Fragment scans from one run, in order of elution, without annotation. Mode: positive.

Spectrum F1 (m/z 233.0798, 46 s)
Peak      m/z       相対強度
1         233.079   1000
2         84.959    335
3         162.969   297
4         125.987   224
5         137.063   218
6         163.030   180
7         147.046   150
8         143.999   138
9         174.989   135
10        100.977   127
11        147.960   112
12        156.105   112
13        144.959   110
14        159.992   104
15        227.100   93
16        142.083   87
17        164.989   81
18        165.014   81
19        208.974   80
20        84.081    78
21        157.994   78
22        190.995   78
23        215.133   78
24        180.940   72
25        214.146   72
26        219.148   72
27        189.000   70
28        91.038    68

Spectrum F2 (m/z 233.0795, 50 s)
Peak      m/z       相対強度
1         233.077   1000
2         84.960    431
3         162.968   272
4         190.970   219
5         144.961   159
6         142.007   156
7         128.076   153
8         147.050   153
9         174.982   150
10        189.055   123
11        211.015   120
12        98.976    117
13        77.040    114
14        163.969   114
15        103.054   111
16        121.063   111
17        196.137   111
18        158.076   108
19        162.010   108
20        102.968   105
21        179.022   105
22        143.999   102
23        148.973   102
24        145.007   99
25        190.946   99
26        170.065   96
27        216.977   96
28        101.994   87

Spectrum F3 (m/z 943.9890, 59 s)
Peak      m/z       相対強度
1         943.995   1000
2         583.981   111
3         252.046   74
4         441.049   73
5         231.921   68
6         792.255   62
7         279.003   61
8         693.076   61
9         674.695   53
10        855.053   50
11        365.918   49
12        530.187   47
13        454.885   44
14        510.002   44
15        888.149   44
16        386.131   41
17        671.607   41
18        262.784   40
19        316.144   40
20        376.977   40
21        630.159   40
22        771.024   40
23        448.102   39
24        453.956   39
25        668.159   39
26        773.557   39
27        701.221   37
28        777.513   37

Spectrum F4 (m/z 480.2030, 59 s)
Peak      m/z       相対強度
1         120.081   1000
2         166.088   927
3         167.089   147
4         149.061   137
5         121.085   88
6         278.093   40
7         260.842   39
8         228.019   38
9         239.003   38
10        87.055    37
11        86.061    33
12        267.022   32
13        84.078    30
14        313.040   30
15        112.924   29
16        86.091    28
17        109.065   28
18        300.016   28
19        119.918   28
20        159.001   28
21        103.054   27
22        343.043   27
23        107.046   26
24        200.919   26
25        215.138   26
26        391.087   26
27        171.087   24
28        278.148   24

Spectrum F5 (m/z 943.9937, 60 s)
Peak      m/z       相対強度
1         943.997   1000
2         464.093   131
3         656.929   88
4         210.048   76
5         344.927   76
6         132.068   73
7         400.008   73
8         282.123   71
9         473.798   71
10        774.515   69
11        201.919   67
12        334.037   67
13        632.040   67
14        211.060   65
15        446.230   63
16        426.007   61
17        687.811   61
18        370.150   59
19        882.516   59
20        480.033   53
21        545.963   53
22        397.138   51
23        730.230   51
24        678.013   49
25        626.143   47
26        749.051   47
27        486.067   43
28        833.276   43

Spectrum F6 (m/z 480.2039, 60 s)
Peak      m/z       相対強度
1         120.081   1000
2         166.087   877
3         121.084   124
4         167.093   114
5         131.049   57
6         337.108   49
7         168.087   38
8         222.071   38
9         103.055   36
10        154.929   36
11        200.131   36
12        233.083   34
13        232.048   32
14        105.033   31
15        247.983   31
16        268.997   28
17        257.122   27
18        279.101   25
19        149.060   24
20        150.062   24
21        148.078   24
22        301.072   24
23        335.062   24
24        409.016   24
25        138.054   22
26        140.986   22
27        225.039   22
28        227.972   22

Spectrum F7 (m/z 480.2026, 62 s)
Peak      m/z       相対強度
1         120.082   1000
2         166.087   976
3         167.092   180
4         121.085   66
5         107.049   54
6         149.062   49
7         155.034   41
8         319.121   35
9         84.047    32
10        223.057   31
11        236.084   31
12        182.076   31
13        356.198   31
14        252.122   30
15        230.139   29
16        260.033   29
17        189.009   26
18        335.862   26
19        207.112   25
20        212.071   24
21        331.132   24
22        337.102   24
23        381.031   24
24        188.058   24
25        234.098   24
26        87.066    23
27        148.073   23
28        148.088   23

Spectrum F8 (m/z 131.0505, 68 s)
Peak      m/z       相対強度
1         103.055   1000
2         86.098    735
3         131.049   365
4         113.062   95
5         84.959    91

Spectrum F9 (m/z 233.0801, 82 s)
Peak      m/z       相対強度
1         233.080   1000
2         84.959    701
3         187.143   442
4         86.098    359
5         215.142   354
6         132.100   289
7         162.970   249
8         75.064    193
9         163.029   181
10        100.965   173
11        144.954   156
12        180.979   146
13        190.963   141
14        193.003   138
15        209.075   128
16        126.128   123
17        157.111   121
18        118.953   116
19        133.111   116
20        87.105    111
21        188.144   111
22        185.120   108
23        139.073   103
24        143.128   103
25        173.014   103
26        111.112   98
27        133.885   95
28        86.026    90

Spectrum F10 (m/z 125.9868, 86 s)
Peak      m/z       相対強度
1         84.960    1000
2         89.935    88
3         108.043   84
4         102.972   80
5         110.024   80
6         107.950   74
7         108.988   72
8         99.004    70
9         75.938    58
10        96.996    58
11        105.937   45

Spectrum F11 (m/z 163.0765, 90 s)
Peak      m/z       相対強度
1         105.033   1000
2         84.959    941
3         163.078   502
4         106.036   154
5         139.035   94
6         94.038    91
7         102.950   91
8         83.007    85
9         128.077   81
10        146.026   77
11        146.085   77
12        145.099   73
13        145.019   71
14        95.004    69
15        121.104   65
16        90.950    63
17        102.970   61
18        128.994   55
19        116.968   53
20        143.998   51
21        118.941   45
22        134.960   41
23        85.058    35

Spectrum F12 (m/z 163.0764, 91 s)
Peak      m/z       相対強度
1         84.960    1000
2         105.034   935
3         163.079   713
4         102.971   290
5         134.961   146
6         85.031    122
7         146.996   118
8         127.891   112
9         116.986   103
10        121.048   103
11        98.987    100
12        110.976   97
13        127.872   84
14        137.956   78
15        116.940   62
16        118.947   59
17        101.059   37

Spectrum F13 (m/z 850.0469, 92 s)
Peak      m/z       相対強度
1         808.000   1000
2         809.000   292
3         245.940   140
4         227.924   103
5         339.946   77
6         299.940   72
7         675.982   61
8         543.955   54
9         655.961   52
10        230.932   51
11        850.058   49
12        451.948   47
13        263.945   44
14        300.138   41
15        408.998   39
16        654.702   37
17        173.999   36
18        465.343   36
19        664.992   35
20        757.953   35
21        266.003   34
22        360.782   34
23        246.924   33
24        511.970   33
25        619.119   33
26        808.140   33
27        132.105   32
28        164.962   32

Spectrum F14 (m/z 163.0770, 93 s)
Peak      m/z       相対強度
1         84.960    1000
2         105.035   911
3         163.074   833
4         88.022    124
5         136.953   107
6         102.947   96
7         101.059   89
8         132.970   89
9         144.997   89
10        106.037   81
11        120.979   74
12        102.970   71
13        103.052   58
14        149.073   48

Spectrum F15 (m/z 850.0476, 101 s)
Peak      m/z       相対強度
1         807.999   1000
2         808.996   366
3         227.928   152
4         850.056   150
5         563.980   139
6         212.917   138
7         236.956   81
8         245.937   76
9         809.060   76
10        675.978   75
11        543.950   74
12        228.906   70
13        471.968   70
14        175.988   68
15        216.953   68
16        243.944   68
17        138.053   61
18        693.988   57
19        225.932   49
20        228.935   49
21        391.921   49
22        808.202   48
23        151.944   46
24        244.051   46
25        288.003   46
26        277.952   45
27        298.915   45
28        667.687   45

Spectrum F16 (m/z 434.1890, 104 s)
Peak      m/z       相対強度
1         434.189   1000
2         169.097   141
3         201.068   127
4         392.173   120
5         416.177   90
6         126.116   87
7         127.086   85
8         419.199   82
9         323.157   79
10        112.113   72
11        118.093   72
12        218.120   72
13        376.941   70
14        105.068   67
15        86.990    66
16        327.042   64
17        125.997   62
18        222.167   62
19        266.081   61
20        151.124   59
21        243.006   59
22        346.855   59
23        131.061   56
24        208.981   56
25        305.150   56
26        192.958   54
27        233.078   53
28        281.150   53

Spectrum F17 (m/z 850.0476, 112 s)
Peak      m/z       相対強度
1         808.008   1000
2         248.921   177
3         228.910   156
4         175.989   127
5         808.992   114
6         319.928   109
7         246.921   90
8         809.025   79
9         225.936   74
10        247.932   73
11        850.056   70
12        313.000   60
13        299.927   57
14        347.963   57
15        359.951   54
16        339.947   49
17        201.969   46
18        693.997   46
19        757.064   46
20        385.000   45
21        736.442   45
22        146.000   44
23        175.038   43
24        261.907   43
25        273.045   43
26        348.951   43
27        504.961   43
28        153.006   41

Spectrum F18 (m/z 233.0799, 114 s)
Peak      m/z       相対強度
1         233.081   1000
2         208.975   394
3         84.962    201
4         85.029    196
5         143.998   180
6         192.997   165
7         162.967   162
8         171.151   106
9         174.993   103
10        127.983   98
11        149.007   98
12        119.033   95
13        84.082    93
14        121.067   93
15        144.964   93
16        112.994   90
17        215.133   90
18        180.986   88
19        126.962   82
20        165.008   82
21        140.033   80
22        183.017   80
23        207.035   80
24        196.098   77
25        197.121   77
26        141.958   75
27        145.011   75
28        173.089   75

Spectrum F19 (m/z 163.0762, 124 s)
Peak      m/z       相対強度
1         84.959    1000
2         105.033   661
3         163.078   504
4         83.052    165
5         157.991   122
6         145.018   101
7         118.064   96
8         100.968   93
9         106.034   84
10        136.951   84
11        118.940   81
12        125.989   72
13        114.960   70
14        120.980   70
15        128.988   64
16        144.942   64
17        102.969   61
18        157.131   49

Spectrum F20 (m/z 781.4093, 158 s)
Peak      m/z       相対強度
1         187.109   1000
2         781.412   919
3         355.197   386
4         553.300   360
5         595.307   259
6         169.097   219
7         181.098   203
8         171.113   189
9         199.110   182
10        367.197   129
11        229.120   124
12        188.115   124
13        554.306   111
14        141.102   107
15        209.094   107
16        201.124   106
17        278.152   104
18        356.205   89
19        596.318   86
20        204.089   69
21        427.214   68
22        155.083   46
23        258.149   46
24        296.159   46
25        339.207   40
26        268.165   39
27        200.113   38
28        153.104   36

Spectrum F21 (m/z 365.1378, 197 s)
Peak      m/z       相対強度
1         365.137   1000
2         123.042   121
3         363.185   116
4         140.073   94
5         233.158   94
6         137.062   88
7         86.061    86
8         354.188   80
9         183.102   78
10        160.994   76
11        215.993   74
12        332.162   74
13        141.094   73
14        208.134   73
15        238.084   72
16        266.156   72
17        111.082   68
18        347.184   66
19        121.065   64
20        149.067   64
21        222.098   64
22        363.275   64
23        117.072   62
24        282.148   62
25        84.080    61
26        105.068   61
27        175.078   61
28        189.973   57

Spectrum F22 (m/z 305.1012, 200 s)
Peak      m/z       相対強度
1         305.098   1000
2         303.112   261
3         93.070    237
4         209.113   221
5         303.168   204
6         296.195   197
7         169.106   187
8         145.081   167
9         247.084   164
10        100.082   154
11        231.088   151
12        303.206   151
13        113.096   147
14        131.051   147
15        161.139   147
16        246.154   144
17        105.072   141
18        151.112   141
19        139.123   134
20        159.092   134
21        105.035   130
22        89.024    127
23        261.141   127
24        283.018   127
25        86.097    124
26        129.073   124
27        160.990   124
28        215.096   124

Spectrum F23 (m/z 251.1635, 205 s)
Peak      m/z       相対強度
1         251.163   1000
2         83.084    156
3         144.071   126
4         111.054   122
5         157.027   109
6         83.049    101
7         181.087   99
8         172.084   96
9         182.049   90
10        136.118   86
11        181.134   86
12        191.142   86
13        199.174   86
14        164.102   81
15        184.093   81
16        186.987   81
17        205.198   81
18        105.035   77
19        113.032   77
20        207.066   77
21        138.053   75
22        138.100   75
23        132.078   73
24        137.060   71
25        139.059   71
26        235.127   66
27        162.042   64
28        222.187   64

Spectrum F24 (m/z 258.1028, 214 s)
Peak      m/z       相対強度
1         163.077   1000
2         105.034   658
3         164.080   570
4         215.025   352
5         197.014   302
6         179.002   276
7         160.993   245
8         106.037   194
9         197.084   176
10        258.102   143
11        117.090   137
12        206.090   91
13        145.070   87
14        209.069   63
15        191.060   51
16        112.992   50
17        157.055   43
18        184.006   41
19        166.057   40
20        240.131   34
21        154.074   34
22        123.044   33
23        118.099   33
24        216.027   32
25        180.006   29
26        139.073   25
27        165.083   25
28        177.065   25

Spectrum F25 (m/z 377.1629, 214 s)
Peak      m/z       相対強度
1         258.103   1000
2         179.003   169
3         197.013   161
4         160.992   152
5         215.023   85
6         197.085   85
7         105.034   71
8         259.106   59
9         206.089   57
10        295.088   49
11        361.287   42
12        313.095   28
13        209.072   26
14        277.076   21

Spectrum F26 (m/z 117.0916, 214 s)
Peak      m/z       相対強度
1         117.091   1000
2         116.104   602

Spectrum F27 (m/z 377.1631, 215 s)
Peak      m/z       相対強度
1         258.103   1000
2         160.992   226
3         197.012   181
4         179.001   143
5         197.085   117
6         206.090   91
7         105.034   80
8         295.085   70
9         259.105   63
10        209.068   62
11        361.285   43
12        313.102   42
13        136.067   38
14        149.057   36
15        79.053    32
16        260.102   31
17        148.122   31
18        215.024   31
19        296.101   30
20        261.126   29
21        191.058   28
22        145.072   27
23        217.127   24
24        85.065    23
25        107.082   23
26        215.054   23
27        81.070    21
28        246.167   20

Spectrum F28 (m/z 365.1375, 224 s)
Peak      m/z       相対強度
1         365.140   1000
2         137.097   132
3         363.215   100
4         143.114   94
5         150.055   87
6         168.173   85
7         147.123   84
8         296.170   75
9         363.182   75
10        114.069   73
11        289.182   65
12        354.200   65
13        127.047   64
14        205.099   64
15        144.082   62
16        111.083   61
17        199.059   61
18        242.005   59
19        167.110   58
20        342.161   56
21        140.105   53
22        144.134   53
23        157.090   53
24        220.964   53
25        120.082   52
26        132.082   52
27        160.996   52
28        240.162   52

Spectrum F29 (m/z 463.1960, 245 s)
Peak      m/z       相対強度
1         463.196   1000
2         461.326   89
3         93.072    71
4         461.283   65
5         126.025   57
6         208.138   52
7         123.117   45
8         145.077   43
9         233.082   43
10        95.017    41
11        372.255   40
12        461.255   40
13        373.164   39
14        118.086   39
15        145.051   39
16        301.697   39
17        309.247   38
18        233.135   37
19        265.171   37
20        352.305   37
21        402.671   37
22        244.952   36
23        134.097   35
24        248.004   35
25        306.676   35
26        456.724   35
27        128.076   34
28        460.425   34

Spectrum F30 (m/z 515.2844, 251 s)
Peak      m/z       相対強度
1         269.136   1000
2         270.144   214
3         487.302   57
4         169.121   54
5         383.341   53
6         515.286   50
7         366.212   48
8         401.357   47
9         97.099    42
10        205.179   39
11        86.099    37
12        513.340   37
13        122.105   37
14        145.090   36
15        264.129   36
16        99.045    35
17        272.186   34
18        95.086    34
19        147.118   33
20        149.059   33
21        359.247   33
22        506.825   32
23        291.076   31
24        441.178   31
25        168.139   31
26        175.085   31
27        292.164   31
28        113.093   30

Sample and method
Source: Homo sapiens
Instrument: maXis
Material: stool
Extract: ethanol extraction
Recent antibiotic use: <1 month
Data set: CMI - UVA Fecal Metabolomics 10.11.2018
